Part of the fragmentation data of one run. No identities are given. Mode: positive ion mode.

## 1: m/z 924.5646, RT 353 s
strong, >30%: 730.536
medium, 5-30%: 184.073 924.562

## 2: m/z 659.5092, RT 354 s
strong, >30%: 659.513
medium, 5-30%: 59.062 471.399 583.450 601.458
weak, <5%: 195.038 261.131 394.352 460.287 471.372 496.437 510.453 510.469

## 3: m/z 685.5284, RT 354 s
strong, >30%: 685.528
medium, 5-30%: 59.062 497.410 627.472 668.459
weak, <5%: 119.085 342.012 365.086 534.389 609.439 609.465 609.484 668.415

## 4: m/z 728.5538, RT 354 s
strong, >30%: 308.295 728.550
medium, 5-30%: 184.074 306.278 602.516
weak, <5%: 264.270 310.306 310.317 339.296 498.419 499.412 585.520 587.546 602.542

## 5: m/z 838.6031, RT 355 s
strong, >30%: 653.546 780.550
medium, 5-30%: 184.072 652.537
weak, <5%: 651.537

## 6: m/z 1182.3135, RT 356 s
strong, >30%: 603.536 788.540
medium, 5-30%: 604.527 628.512 738.512 788.616 789.539 812.520 813.533 830.567 1182.310
weak, <5%: 627.536 703.577 763.534

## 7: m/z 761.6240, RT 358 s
strong, >30%: 184.073 703.572

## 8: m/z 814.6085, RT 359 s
strong, >30%: 629.543 756.552
medium, 5-30%: 184.073 627.533 628.535
weak, <5%: 341.304 342.308

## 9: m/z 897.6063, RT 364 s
strong, >30%: 703.572
medium, 5-30%: 184.073
weak, <5%: 591.537

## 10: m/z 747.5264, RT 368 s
strong, >30%: 747.521
medium, 5-30%: 184.073 339.290 340.293 385.273 386.277
weak, <5%: 310.271 311.273 362.248 363.249 561.518 562.516 606.504 729.516

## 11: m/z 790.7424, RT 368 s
strong, >30%: 369.352 605.542
medium, 5-30%: 184.073 404.389 603.535 604.534 649.514

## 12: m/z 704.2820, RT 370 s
strong, >30%: 184.074
medium, 5-30%: 185.077
weak, <5%: 686.569

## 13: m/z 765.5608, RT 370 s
strong, >30%: 624.504 707.540 765.560
medium, 5-30%: 184.073 580.535 706.536
weak, <5%: 623.504

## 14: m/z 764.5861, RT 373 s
strong, >30%: 579.533 706.536
medium, 5-30%: 184.073 623.502

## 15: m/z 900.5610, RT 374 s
strong, >30%: 706.538
medium, 5-30%: 184.073 900.560
weak, <5%: 732.558

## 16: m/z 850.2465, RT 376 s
strong, >30%: 355.070 850.251
medium, 5-30%: 281.052 341.018 371.101 429.089 445.120 665.556 815.211
weak, <5%: 266.999 297.082 503.107 577.123 790.499

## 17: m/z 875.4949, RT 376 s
strong, >30%: 195.035 690.648 875.502
medium, 5-30%: 116.968 575.501 601.520 603.530 689.644 707.543 732.552 788.526 815.536 815.571
weak, <5%: 577.517

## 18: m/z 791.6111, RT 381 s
strong, >30%: 605.549 606.551
medium, 5-30%: 733.556
weak, <5%: 608.167

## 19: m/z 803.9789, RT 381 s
strong, >30%: 605.554 606.551
medium, 5-30%: 184.073 339.298 341.310 782.574 783.584
weak, <5%: 265.259 342.314 352.294 604.619 783.552 785.663 786.581

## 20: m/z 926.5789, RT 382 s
strong, >30%: 732.551
medium, 5-30%: 184.074 926.578

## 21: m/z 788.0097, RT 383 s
strong, >30%: 603.531 623.503
medium, 5-30%: 184.073 579.538 729.581
weak, <5%: 185.079 646.478 729.598

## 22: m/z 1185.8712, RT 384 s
strong, >30%: 605.547 606.551 790.553 791.557
weak, <5%: 649.515

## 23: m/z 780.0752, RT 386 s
strong, >30%: 184.073 597.482 721.477 758.568 759.570 760.577
medium, 5-30%: 185.075 575.504 605.550 721.553
weak, <5%: 146.982

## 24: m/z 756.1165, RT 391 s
strong, >30%: 184.073 600.512 738.583
medium, 5-30%: 185.074 558.532 572.466 576.502 576.529 576.553 696.470 721.474 732.578 735.563
weak, <5%: 146.984

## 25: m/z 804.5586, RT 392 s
strong, >30%: 605.549 804.554
medium, 5-30%: 184.074 619.562 621.481 745.473 746.567
weak, <5%: 759.574 782.567 783.572

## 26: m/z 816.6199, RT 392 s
strong, >30%: 631.564 758.567
medium, 5-30%: 184.074 675.533

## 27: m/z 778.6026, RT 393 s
strong, >30%: 184.073 637.517 720.550
medium, 5-30%: 593.539 598.554 605.547 760.607
weak, <5%: 262.252 606.549

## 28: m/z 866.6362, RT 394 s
strong, >30%: 681.579 808.581
medium, 5-30%: 184.073

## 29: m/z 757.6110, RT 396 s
strong, >30%: 184.073 757.620
weak, <5%: 125.001 195.036 603.529 614.553 739.600

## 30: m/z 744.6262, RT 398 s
strong, >30%: 546.522 564.533 726.583
medium, 5-30%: 252.268 264.269 534.523 548.538 582.542 603.523
weak, <5%: 282.279 300.289

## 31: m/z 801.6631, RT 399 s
strong, >30%: 184.074 783.654 801.668
medium, 5-30%: 264.272 339.286 602.518 603.582 605.597 621.596 660.523 743.566 743.591 766.682 784.623

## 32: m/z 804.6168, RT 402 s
strong, >30%: 619.563 746.566
medium, 5-30%: 184.073 605.548

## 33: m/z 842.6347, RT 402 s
strong, >30%: 784.583
medium, 5-30%: 184.073 657.580 842.624

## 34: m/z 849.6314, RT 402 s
strong, >30%: 791.575
medium, 5-30%: 184.073 789.485
weak, <5%: 185.078 605.549 609.520 732.620 769.665 790.547 792.672

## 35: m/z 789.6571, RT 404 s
strong, >30%: 731.603
medium, 5-30%: 184.073 789.652
weak, <5%: 604.536

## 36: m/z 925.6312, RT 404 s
strong, >30%: 731.603 793.672
medium, 5-30%: 184.073 631.617 811.682 891.638 925.629

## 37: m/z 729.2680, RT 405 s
strong, >30%: 264.269 549.542 711.591
medium, 5-30%: 265.272 531.529 548.537 567.543 710.595
weak, <5%: 252.270 282.279 530.525

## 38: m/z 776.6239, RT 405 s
strong, >30%: 385.273 386.277 387.280 391.279 591.569 635.532 718.573
medium, 5-30%: 184.073 339.291 390.274 392.284 510.291 634.529 758.538

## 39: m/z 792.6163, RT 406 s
strong, >30%: 734.567
medium, 5-30%: 184.074 607.556 651.534

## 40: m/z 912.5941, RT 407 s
strong, >30%: 718.571
medium, 5-30%: 184.074 832.658

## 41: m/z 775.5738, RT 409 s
strong, >30%: 385.273 386.277 390.274 391.277 634.523
medium, 5-30%: 339.290 340.293 508.282 509.283 757.528
weak, <5%: 184.071 292.300 633.517

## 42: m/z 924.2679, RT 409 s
strong, >30%: 792.668 890.632 924.263
medium, 5-30%: 355.069 371.100 429.089 445.118 630.613 810.680 889.222
weak, <5%: 281.052 612.603 648.620 872.600

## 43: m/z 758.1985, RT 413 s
strong, >30%: 184.073
medium, 5-30%: 185.077 264.267 560.534 578.554 733.616 734.567 740.601 755.606
weak, <5%: 361.274 737.585

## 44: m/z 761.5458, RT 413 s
strong, >30%: 184.072 185.074
medium, 5-30%: 125.000 184.962 759.143
weak, <5%: 86.097 184.850 496.335 497.340

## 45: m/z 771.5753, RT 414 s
strong, >30%: 753.601 760.579
medium, 5-30%: 184.072 262.251 573.541 591.550 599.500 630.541 723.490 761.584
weak, <5%: 263.255 628.534 629.538 736.611

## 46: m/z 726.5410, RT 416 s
strong, >30%: 337.274 339.288 388.260 585.521 726.536
medium, 5-30%: 390.276 462.297 708.529
weak, <5%: 265.253 290.284 303.268 308.295 724.209

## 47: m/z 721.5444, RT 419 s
strong, >30%: 580.525 721.544
medium, 5-30%: 578.520 579.522 606.551

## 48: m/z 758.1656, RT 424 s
strong, >30%: 184.074 604.533
medium, 5-30%: 185.075 560.542 578.549 603.535 739.642 740.603
weak, <5%: 125.002 264.264 265.256 266.255

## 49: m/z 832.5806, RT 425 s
strong, >30%: 832.580
medium, 5-30%: 184.073 649.515 773.502 774.597
weak, <5%: 146.982 604.535 627.536 633.578 647.593 744.549 745.554 760.575 786.603

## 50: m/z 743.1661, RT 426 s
strong, >30%: 264.270 562.552 563.559 724.601 725.609
medium, 5-30%: 265.272 278.283 282.283 532.540 544.544 545.543 580.557 581.574
weak, <5%: 279.287

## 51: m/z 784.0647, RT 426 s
strong, >30%: 184.073 341.306 600.500 627.534 724.502 766.613
medium, 5-30%: 146.982 504.357 578.515 578.533 586.554 628.526 735.572 766.655

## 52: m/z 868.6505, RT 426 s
strong, >30%: 810.597
medium, 5-30%: 184.074 683.595

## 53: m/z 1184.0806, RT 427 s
strong, >30%: 1120.691 1121.025 1121.356
medium, 5-30%: 289.153 760.583 786.602 787.605 937.609 1051.189 1088.003 1124.231 1173.766 1174.256 1178.375

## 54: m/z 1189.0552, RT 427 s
strong, >30%: 1120.359 1120.692 1183.381 1183.717
medium, 5-30%: 289.151 760.579 993.645 1050.193 1087.672 1173.253 1173.762 1177.707 1178.044 1189.062

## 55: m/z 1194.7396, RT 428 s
strong, >30%: 1120.359 1120.692 1183.383 1183.717
medium, 5-30%: 289.150 937.105 1050.189 1087.668 1173.255 1177.711 1178.042 1184.052 1189.056 1189.392

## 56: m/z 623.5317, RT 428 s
strong, >30%: 59.063 195.036 429.371
medium, 5-30%: 116.972 339.290 380.290 605.530 605.549 605.569 606.498

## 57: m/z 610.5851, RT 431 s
strong, >30%: 59.064 575.494 610.584
medium, 5-30%: 264.269 311.258 312.263 313.264 337.275 338.277 339.281 534.523 592.566 593.503
weak, <5%: 574.555

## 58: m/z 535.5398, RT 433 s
strong, >30%: 264.268 265.272
medium, 5-30%: 252.270 253.271 282.277 283.283 505.516 517.520

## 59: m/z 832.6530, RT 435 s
strong, >30%: 647.595 774.597
medium, 5-30%: 184.073

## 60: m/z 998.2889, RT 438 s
strong, >30%: 998.282
medium, 5-30%: 281.053 341.018 355.069 371.101 429.085 445.117 503.108 963.246
weak, <5%: 297.085 415.032 519.131 774.581 947.217

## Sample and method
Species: Mus musculus
Strain: BL6 (C57BL/6J)
Treatment: control diet
Material: sciatic nerve
Method: QTOF positive mode
Time: 36 weeks of age
Genotype: db/+ heterozygote
Title: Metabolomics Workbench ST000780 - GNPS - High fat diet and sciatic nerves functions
